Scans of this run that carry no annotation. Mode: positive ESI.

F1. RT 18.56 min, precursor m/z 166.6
-----
148.9:100
152.6:71
134.6:61
119.9:60
133.8:26
150.0:25
151.4:14
162.8:11
139.0:10
166.6:10
-----

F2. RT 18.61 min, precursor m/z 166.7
-----
148.8:100
119.9:74
134.5:62
152.4:41
166.9:17
74.4:15
139.0:10
121.2:9
124.6:7
107.1:7
-----

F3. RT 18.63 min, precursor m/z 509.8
-----
509.9:100
432.4:94
428.6:83
478.4:78
453.0:70
193.4:58
429.4:55
223.5:53
444.8:48
355.0:44
-----

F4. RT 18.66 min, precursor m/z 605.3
-----
549.0:100
493.0:52
594.9:48
425.7:35
549.7:22
482.8:12
436.9:9
573.3:8
525.9:7
409.8:7
-----

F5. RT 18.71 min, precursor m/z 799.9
-----
684.0:100
742.4:62
744.5:45
609.1:37
606.3:27
554.1:26
737.7:8
-----

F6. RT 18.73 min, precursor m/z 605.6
-----
549.1:100
493.2:39
425.4:22
594.9:17
596.0:8
361.1:6
423.6:5
570.2:5
410.4:4
362.4:4
-----

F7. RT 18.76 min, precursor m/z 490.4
-----
378.7:100
266.6:69
490.1:38
436.1:28
410.3:26
408.8:25
377.7:24
222.5:17
386.3:15
242.7:14
-----

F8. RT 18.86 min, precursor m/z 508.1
-----
501.2:100
488.2:74
271.1:64
156.7:42
484.4:41
500.3:35
392.6:33
337.0:31
344.8:30
443.6:28
-----

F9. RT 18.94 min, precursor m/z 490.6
-----
378.8:100
266.6:49
476.3:28
378.2:27
350.3:25
280.6:22
364.6:13
315.7:11
408.7:11
418.7:10
-----

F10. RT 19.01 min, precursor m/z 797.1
-----
797.1:100
576.1:54
782.4:51
728.5:33
612.6:27
737.1:27
590.6:19
398.5:16
684.7:15
781.4:11
-----

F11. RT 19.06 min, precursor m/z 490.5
-----
378.6:100
266.6:98
471.8:26
410.0:18
376.8:15
298.1:13
377.7:13
475.8:10
345.3:10
395.8:10
-----

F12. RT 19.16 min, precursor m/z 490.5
-----
378.7:100
266.6:61
409.2:32
410.0:31
350.1:26
288.2:23
377.8:19
284.2:14
364.6:14
356.7:14
-----

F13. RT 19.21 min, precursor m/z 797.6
-----
729.5:100
786.8:98
666.0:83
783.8:68
686.1:30
754.9:26
615.0:20
568.7:19
751.6:10
-----

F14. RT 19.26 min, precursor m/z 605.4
-----
549.1:100
493.2:50
595.0:33
425.6:27
409.9:24
605.1:22
408.9:8
314.2:8
482.9:6
369.3:5
-----

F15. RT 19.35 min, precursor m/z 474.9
-----
352.4:100
334.5:97
380.2:96
366.2:91
394.4:54
362.7:49
474.9:42
351.8:34
348.6:24
393.6:20
-----

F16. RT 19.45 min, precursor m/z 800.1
-----
799.8:100
782.8:93
791.5:50
772.1:44
736.9:32
609.7:25
703.2:24
441.4:23
727.9:20
362.8:17
-----

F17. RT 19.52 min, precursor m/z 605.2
-----
549.0:100
594.9:79
493.0:73
425.5:55
604.8:34
549.7:19
256.8:14
369.5:13
410.4:13
441.1:13
-----

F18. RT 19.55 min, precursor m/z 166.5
-----
119.9:100
152.4:90
148.8:58
134.6:49
138.8:34
133.6:33
150.5:26
151.5:22
106.3:15
120.6:13
-----

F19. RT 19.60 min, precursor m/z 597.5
-----
541.1:100
305.7:66
417.7:48
354.7:38
484.9:27
578.9:26
498.5:26
579.9:25
361.2:23
594.7:13
-----

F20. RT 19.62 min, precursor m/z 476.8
-----
380.7:100
367.1:68
334.4:56
395.5:51
381.5:47
363.7:46
467.7:46
354.4:44
362.6:34
353.5:34
-----

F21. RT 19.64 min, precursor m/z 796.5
-----
796.9:100
781.7:72
714.4:65
662.2:59
750.3:54
647.2:54
773.7:54
772.7:42
716.4:42
431.0:34
-----

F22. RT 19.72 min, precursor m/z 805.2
-----
413.1:100
414.1:65
773.2:10
415.0:7
543.4:6
412.1:6
416.9:5
805.3:5
594.3:5
300.6:5
-----

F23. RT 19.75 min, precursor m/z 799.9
-----
776.9:100
385.6:71
687.5:69
753.8:54
768.8:52
799.7:51
758.8:50
769.9:46
715.0:41
427.0:38
-----

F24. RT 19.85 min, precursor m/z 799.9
-----
800.1:100
783.7:76
622.0:47
317.8:25
426.4:18
756.4:16
719.5:16
733.9:12
603.2:12
-----

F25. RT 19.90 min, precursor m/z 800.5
-----
603.9:100
800.3:65
756.2:63
574.9:60
516.1:57
715.6:51
768.6:44
445.8:42
722.0:40
732.3:31
-----

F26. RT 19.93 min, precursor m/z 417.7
-----
373.8:100
329.3:85
355.5:81
304.8:77
386.2:64
406.4:48
321.3:44
361.7:42
360.7:41
410.3:40
-----

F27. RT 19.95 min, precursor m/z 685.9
-----
429.8:100
428.7:68
430.8:53
358.3:42
359.5:29
354.7:16
360.4:15
686.1:12
355.7:12
298.2:9
-----

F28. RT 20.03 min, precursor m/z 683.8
-----
428.7:100
358.5:52
372.4:14
354.7:13
460.3:7
298.5:5
324.9:4
294.5:3
356.5:3
386.5:3
-----

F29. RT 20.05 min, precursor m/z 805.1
-----
413.0:100
414.0:87
709.2:7
801.8:6
712.5:4
757.7:4
754.7:4
282.7:3
440.9:3
758.7:2
-----

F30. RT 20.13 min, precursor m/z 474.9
-----
334.5:100
352.2:100
366.3:76
380.4:65
394.3:57
362.6:37
474.9:29
348.6:29
379.7:27
365.1:15
-----

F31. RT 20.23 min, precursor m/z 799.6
-----
403.3:100
758.7:71
799.8:39
755.8:37
641.0:32
469.2:28
779.2:22
665.8:22
790.3:19
785.9:12
-----

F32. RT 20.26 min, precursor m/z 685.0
-----
428.7:100
429.8:35
358.4:24
354.8:12
359.5:12
372.6:5
460.4:5
284.8:4
444.7:4
340.9:4
-----

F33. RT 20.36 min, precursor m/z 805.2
-----
414.0:100
412.9:77
609.3:12
741.3:11
605.2:10
577.1:9
623.4:8
505.0:7
759.9:6
756.8:6
-----

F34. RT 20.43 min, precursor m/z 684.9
-----
428.8:100
429.7:23
358.4:20
354.8:14
460.3:8
359.4:7
444.6:5
372.6:4
284.7:3
386.2:3
-----

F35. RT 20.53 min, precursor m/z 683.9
-----
428.7:100
358.3:56
354.8:16
372.6:8
460.2:6
284.6:4
340.8:4
386.4:4
298.5:3
325.0:3
-----

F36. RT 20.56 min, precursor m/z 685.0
-----
428.7:100
429.7:25
358.5:21
354.8:11
359.5:5
460.3:5
386.3:3
372.5:3
666.6:3
340.8:2
-----

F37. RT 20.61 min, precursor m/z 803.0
-----
771.1:100
802.7:71
758.2:24
801.4:24
592.2:21
766.3:21
371.9:17
729.0:15
738.0:13
345.1:10
-----

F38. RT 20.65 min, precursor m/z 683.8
-----
428.7:100
358.5:47
372.4:13
354.8:11
460.2:8
284.5:5
357.8:5
340.7:3
386.3:3
325.1:3
-----

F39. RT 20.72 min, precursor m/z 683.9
-----
428.7:100
358.4:42
372.4:11
354.7:11
460.3:8
340.8:3
356.7:3
298.6:2
284.6:2
386.4:2
-----

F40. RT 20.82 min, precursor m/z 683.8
-----
428.7:100
358.4:48
354.8:15
372.4:9
357.6:6
460.5:5
284.7:5
325.0:4
386.4:3
340.7:3
-----

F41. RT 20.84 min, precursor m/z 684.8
-----
428.8:100
358.5:28
429.8:14
354.8:12
372.6:9
460.3:9
359.4:8
355.8:4
357.7:4
428.1:4
-----

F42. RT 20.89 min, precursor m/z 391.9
-----
148.9:100
278.7:93
166.7:45
260.2:41
162.9:6
278.0:5
180.6:5
112.4:4
279.7:3
259.1:1
-----

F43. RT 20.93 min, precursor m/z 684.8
-----
428.7:100
358.4:32
429.8:16
354.8:14
372.4:7
359.4:7
460.4:4
298.6:4
357.7:3
355.9:3
-----

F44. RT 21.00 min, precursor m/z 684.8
-----
428.7:100
358.4:34
429.8:13
460.2:10
354.8:9
372.6:6
359.4:5
284.6:4
298.6:3
386.5:3
-----

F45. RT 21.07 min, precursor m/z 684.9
-----
428.7:100
358.5:25
429.7:19
354.7:10
372.4:6
460.4:5
357.9:5
359.5:5
284.6:3
461.2:3
-----

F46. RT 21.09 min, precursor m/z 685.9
-----
429.8:100
428.8:71
358.5:26
430.7:25
359.5:16
372.5:12
354.9:11
360.4:9
355.8:7
461.4:6
-----

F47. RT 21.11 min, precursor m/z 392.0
-----
148.8:100
278.6:81
166.7:47
260.4:36
180.7:6
149.9:4
279.8:4
259.4:3
162.8:3
258.5:2
-----

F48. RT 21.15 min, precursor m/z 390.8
-----
148.9:100
278.6:83
166.6:61
260.4:17
162.9:7
180.6:7
112.4:5
259.5:4
258.4:2
277.3:2
-----

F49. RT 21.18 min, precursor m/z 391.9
-----
148.9:100
278.6:89
166.7:45
260.5:17
259.9:15
180.5:5
162.9:5
112.6:4
166.0:2
279.7:2
-----

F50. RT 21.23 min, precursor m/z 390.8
-----
148.9:100
278.6:69
166.6:52
260.4:15
162.8:5
277.9:3
112.4:3
180.6:2
259.7:2
258.8:2
-----

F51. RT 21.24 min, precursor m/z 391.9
-----
148.9:100
278.6:99
166.7:49
260.4:32
112.5:5
180.6:4
277.7:2
261.6:2
279.7:2
162.8:2
-----

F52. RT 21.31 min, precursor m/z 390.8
-----
148.9:100
278.6:70
166.7:65
260.6:9
259.9:9
277.9:9
162.9:6
180.6:5
112.7:3
390.7:3
-----

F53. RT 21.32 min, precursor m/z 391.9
-----
148.9:100
278.6:95
166.7:58
260.3:39
279.7:4
162.9:3
112.5:3
149.9:3
180.5:2
277.8:2
-----

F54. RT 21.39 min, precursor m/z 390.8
-----
148.9:100
278.6:78
166.6:60
260.2:18
112.4:5
162.9:3
180.7:3
277.9:3
258.5:2
-----

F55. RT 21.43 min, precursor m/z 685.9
-----
429.8:100
428.7:69
430.8:26
359.5:23
358.5:22
354.8:11
355.8:10
356.8:7
373.5:7
372.7:6
-----

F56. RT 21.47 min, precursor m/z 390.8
-----
148.9:100
278.6:75
166.6:59
260.4:17
162.9:7
180.6:4
112.6:3
148.2:2
276.2:2
121.0:1
-----

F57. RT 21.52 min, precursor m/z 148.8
-----
116.6:100
148.8:34
134.5:11
104.6:7
133.2:4
102.5:3
88.3:2
101.6:2
84.7:2
56.5:1
-----

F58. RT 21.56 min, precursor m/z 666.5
-----
657.4:100
506.5:53
538.7:52
458.7:52
619.8:41
587.6:34
507.8:23
599.4:21
637.8:21
438.1:19
-----

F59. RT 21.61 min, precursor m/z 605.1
-----
549.0:100
493.0:69
595.0:43
425.4:41
369.7:17
604.8:13
490.6:9
418.1:9
436.8:8
596.1:7
-----

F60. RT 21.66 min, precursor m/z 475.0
-----
366.4:100
394.3:94
380.4:93
352.4:90
334.6:76
362.8:48
474.9:47
379.6:40
348.6:40
351.5:28
-----

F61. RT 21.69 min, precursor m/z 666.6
-----
666.3:100
653.0:63
526.3:49
595.8:34
566.4:33
586.5:27
557.3:25
517.0:25
475.0:20
610.9:9
-----

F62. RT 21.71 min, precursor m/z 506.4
-----
393.7:100
480.0:92
362.5:81
378.3:78
425.4:71
449.5:69
450.4:68
382.6:52
402.7:50
312.1:35
-----

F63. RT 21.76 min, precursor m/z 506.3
-----
441.6:100
506.6:84
462.7:49
409.0:44
384.8:42
382.7:41
376.3:33
500.6:32
297.6:30
443.1:24
-----

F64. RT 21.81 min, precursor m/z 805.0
-----
413.0:100
414.0:75
805.0:12
755.9:5
768.9:3
759.3:3
544.3:3
719.6:3
803.0:2
444.9:2
-----

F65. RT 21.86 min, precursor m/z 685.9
-----
429.8:100
428.8:71
430.8:30
358.5:23
359.5:22
461.4:11
355.8:11
354.8:9
360.4:9
460.4:7
-----

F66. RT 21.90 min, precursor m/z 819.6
-----
819.6:100
624.0:98
763.7:71
798.0:63
804.9:51
638.6:47
708.2:37
479.1:35
811.2:33
492.8:31
-----

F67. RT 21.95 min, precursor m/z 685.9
-----
429.8:100
428.8:80
430.7:29
358.6:25
359.6:16
354.9:12
360.5:10
355.9:8
460.7:8
372.6:7
-----

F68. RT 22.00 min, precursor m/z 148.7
-----
116.5:100
134.4:29
148.4:27
149.1:7
115.7:6
129.8:5
117.5:2
132.3:2
102.1:2
114.4:1
-----

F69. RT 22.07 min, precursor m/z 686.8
-----
430.7:100
428.8:55
429.7:36
358.6:15
360.5:15
359.5:13
462.3:9
356.7:8
431.8:7
354.8:7
-----

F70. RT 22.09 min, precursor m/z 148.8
-----
116.5:100
148.8:33
134.4:12
129.7:9
101.7:3
115.5:3
132.0:2
86.5:2
121.6:1
133.8:1
-----

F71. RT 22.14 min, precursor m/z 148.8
-----
116.5:100
148.7:35
134.4:21
129.8:3
117.5:2
88.0:2
115.3:1
133.2:1
101.3:1
-----

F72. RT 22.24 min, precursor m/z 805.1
-----
414.0:100
412.9:79
805.1:14
446.2:9
420.4:8
758.8:7
786.1:6
694.0:4
712.6:3
775.5:3
-----

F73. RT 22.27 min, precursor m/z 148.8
-----
116.5:100
148.8:28
134.3:24
115.4:4
129.7:3
101.6:2
114.7:2
130.6:2
102.7:1
58.8:1
-----

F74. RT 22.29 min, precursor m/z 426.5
-----
426.9:100
366.7:41
337.8:36
363.9:35
320.7:27
370.5:23
396.6:22
404.1:20
424.9:19
247.0:17
-----

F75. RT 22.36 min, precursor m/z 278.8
-----
204.5:100
166.6:43
148.8:34
188.2:18
222.0:13
176.1:9
246.5:8
279.1:8
263.7:6
162.8:4
-----

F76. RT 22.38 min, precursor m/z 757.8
-----
428.6:100
298.6:96
502.8:86
280.9:62
344.6:41
296.6:37
284.6:30
311.7:25
645.1:19
717.4:16
-----

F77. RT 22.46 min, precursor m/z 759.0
-----
298.5:100
502.6:89
428.8:53
358.4:34
280.8:25
312.4:23
299.5:13
354.7:12
740.3:11
372.4:9
-----

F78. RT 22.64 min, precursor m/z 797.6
-----
770.2:100
791.5:71
590.3:46
715.3:28
751.7:25
752.6:25
465.5:16
745.9:13
661.1:10
728.8:4
-----

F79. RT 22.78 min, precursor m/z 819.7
-----
300.6:100
594.3:99
731.1:92
799.0:84
783.5:55
761.4:55
705.5:51
774.0:49
668.5:48
812.0:46
-----

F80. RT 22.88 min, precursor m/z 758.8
-----
298.4:100
502.8:95
428.7:52
358.4:34
280.9:28
312.3:25
502.1:11
354.7:11
740.4:10
414.7:9
-----

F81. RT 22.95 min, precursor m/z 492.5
-----
412.5:100
379.7:88
411.7:79
410.6:67
397.4:44
334.5:41
462.0:40
418.6:36
349.0:32
380.6:30
-----

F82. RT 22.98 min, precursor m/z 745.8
-----
701.1:100
502.9:89
367.0:59
549.0:58
665.7:57
630.6:53
724.7:44
668.5:41
610.5:24
620.6:23
-----

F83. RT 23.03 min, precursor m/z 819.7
-----
640.1:100
819.5:84
506.0:71
716.2:70
370.6:43
609.6:43
731.8:42
476.9:40
772.5:37
804.1:29
-----

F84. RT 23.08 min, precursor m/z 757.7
-----
298.5:100
502.7:67
266.9:48
344.5:42
668.7:42
458.8:34
428.7:32
390.1:30
265.0:29
358.6:29
-----

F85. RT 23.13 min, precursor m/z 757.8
-----
298.3:100
502.7:62
266.6:24
312.5:24
428.8:22
748.3:20
541.0:19
372.1:16
296.6:13
460.5:13
-----

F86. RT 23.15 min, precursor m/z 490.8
-----
378.7:100
266.5:68
410.2:32
350.2:16
491.0:16
377.8:15
431.8:14
456.9:14
297.7:12
401.7:12
-----

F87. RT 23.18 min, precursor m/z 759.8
-----
298.5:100
503.8:91
299.5:57
502.7:47
429.7:32
312.6:24
358.4:22
428.8:20
297.7:20
280.8:14
-----

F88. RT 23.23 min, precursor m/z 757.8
-----
298.4:100
502.6:100
428.4:58
281.2:31
266.9:30
414.5:24
358.4:23
670.1:21
675.0:20
312.4:19
-----

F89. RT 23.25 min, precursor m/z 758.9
-----
298.4:100
502.7:65
428.7:43
280.9:21
358.4:18
312.5:15
266.7:11
502.1:10
354.6:9
296.5:9
-----

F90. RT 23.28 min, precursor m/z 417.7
-----
408.0:100
304.9:80
400.4:67
260.7:58
369.9:47
332.6:34
347.5:33
269.7:29
381.0:27
361.0:23
-----

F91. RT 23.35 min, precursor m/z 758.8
-----
298.4:100
502.7:66
428.8:55
280.8:27
358.5:22
312.7:20
503.6:11
266.8:8
299.5:8
414.5:7
-----

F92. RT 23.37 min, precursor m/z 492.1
-----
378.7:100
417.5:51
361.3:39
266.7:39
410.6:36
442.7:29
334.5:28
267.6:27
375.9:25
448.7:23
-----

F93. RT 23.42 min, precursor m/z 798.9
-----
798.8:100
734.2:36
430.1:32
789.5:32
601.9:23
779.9:22
616.8:20
752.6:20
737.8:16
560.7:15
-----

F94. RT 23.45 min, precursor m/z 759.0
-----
298.4:100
502.7:99
428.7:52
280.9:34
312.5:33
358.5:21
503.7:16
299.6:16
414.7:15
354.7:13
-----

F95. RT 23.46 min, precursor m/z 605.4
-----
549.1:100
493.1:89
425.6:35
595.0:33
595.9:12
418.3:10
424.9:9
369.7:9
549.8:8
482.9:7
-----

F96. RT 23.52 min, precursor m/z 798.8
-----
798.7:100
440.2:50
751.0:43
702.1:35
630.0:34
545.8:28
790.0:23
734.3:19
769.7:18
730.3:18
-----

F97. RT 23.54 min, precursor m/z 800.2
-----
800.0:100
362.1:68
756.3:48
612.8:41
737.4:39
711.9:28
709.8:19
430.4:16
714.2:6
763.9:4
-----

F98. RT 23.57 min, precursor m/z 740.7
-----
678.4:100
659.3:86
660.7:79
722.2:61
709.9:57
674.3:54
546.4:51
651.2:48
714.1:47
514.2:47
-----

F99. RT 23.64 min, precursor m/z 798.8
-----
799.2:100
781.4:81
440.9:36
433.9:30
662.2:25
640.7:23
670.5:22
467.0:21
772.5:20
737.1:20
-----

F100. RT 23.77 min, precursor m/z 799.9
-----
800.1:100
673.0:23
763.3:22
692.9:20
776.3:20
352.8:14
753.2:12
706.4:10
715.3:10
640.9:10
-----

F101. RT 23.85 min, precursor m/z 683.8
-----
428.7:100
358.5:40
372.4:19
354.8:9
460.4:8
298.2:7
284.6:6
312.6:4
488.8:4
324.9:4
-----

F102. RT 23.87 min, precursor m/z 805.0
-----
413.0:100
414.0:96
805.0:12
771.8:3
754.8:3
582.0:2
432.2:2
608.4:2
785.9:2
538.7:2
-----

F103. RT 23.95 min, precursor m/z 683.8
-----
428.7:100
358.5:34
354.8:15
372.4:12
460.5:8
357.8:7
268.8:5
386.5:5
370.9:5
356.6:5
-----

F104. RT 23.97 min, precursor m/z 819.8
-----
801.0:100
789.4:60
449.0:46
773.2:42
725.4:40
787.4:39
765.8:35
428.5:31
770.6:28
772.5:26
-----

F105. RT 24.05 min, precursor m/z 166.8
-----
148.9:100
166.6:100
134.5:71
119.7:64
152.4:46
133.1:24
136.2:23
96.9:21
104.6:19
120.7:13
-----

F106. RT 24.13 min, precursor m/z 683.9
-----
428.7:100
358.3:52
354.8:17
372.5:14
460.2:9
284.6:5
446.5:4
356.4:4
298.2:4
341.9:3
-----

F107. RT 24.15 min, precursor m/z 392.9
-----
148.9:100
279.6:99
149.9:58
278.7:44
166.7:38
167.6:30
261.4:28
260.3:22
280.4:7
112.4:5
-----

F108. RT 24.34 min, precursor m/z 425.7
-----
359.8:100
278.9:98
343.2:98
319.7:34
314.0:29
406.9:29
283.3:17
361.7:11
-----

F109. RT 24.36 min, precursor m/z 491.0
-----
378.7:100
410.3:49
266.5:43
491.1:18
377.5:16
384.2:14
369.6:12
361.6:11
483.0:11
395.4:9
-----

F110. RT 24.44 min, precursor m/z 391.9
-----
278.6:100
148.9:93
166.7:43
260.5:30
259.8:11
180.5:5
279.7:5
112.4:5
149.9:4
163.1:4
-----

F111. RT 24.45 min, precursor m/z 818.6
-----
772.1:100
801.6:80
786.3:59
799.9:41
717.9:40
583.1:38
784.9:35
298.6:31
706.0:21
633.7:20
-----

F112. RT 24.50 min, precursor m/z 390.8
-----
148.9:100
278.6:69
166.7:42
260.4:13
112.5:4
166.0:4
259.7:3
180.7:3
162.9:2
258.7:2
-----

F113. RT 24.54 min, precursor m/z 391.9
-----
148.9:100
278.6:86
166.6:44
260.3:35
180.5:8
279.6:6
112.6:5
149.9:5
162.9:3
390.4:1
-----

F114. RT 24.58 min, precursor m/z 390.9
-----
148.9:100
278.6:68
166.6:54
260.5:15
259.8:8
277.5:3
162.9:3
112.5:3
180.5:3
390.6:2
-----

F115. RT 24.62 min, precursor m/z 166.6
-----
134.6:100
166.6:73
148.8:62
119.7:61
152.5:53
133.4:25
121.0:13
139.0:9
122.6:8
-----

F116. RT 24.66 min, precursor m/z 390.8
-----
148.9:100
278.6:73
166.6:51
260.4:18
163.0:5
180.7:4
112.6:4
259.5:4
-----

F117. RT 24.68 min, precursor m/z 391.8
-----
148.9:100
278.7:83
166.7:52
260.3:36
278.0:6
259.2:5
180.6:4
162.9:4
112.7:3
166.1:3
-----

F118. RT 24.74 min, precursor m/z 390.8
-----
148.9:100
278.6:73
166.6:56
260.4:18
112.5:5
180.6:4
162.9:3
259.5:3
277.7:2
120.9:1
-----

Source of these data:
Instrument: LCQ Advantage
Treatment: untreated
Run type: medium control
Data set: Biofilm inhibitor taurolithocholic acid alters colony morphology, specialized metabolism, and virulence of Pseudomonas aeruginosa
Accession: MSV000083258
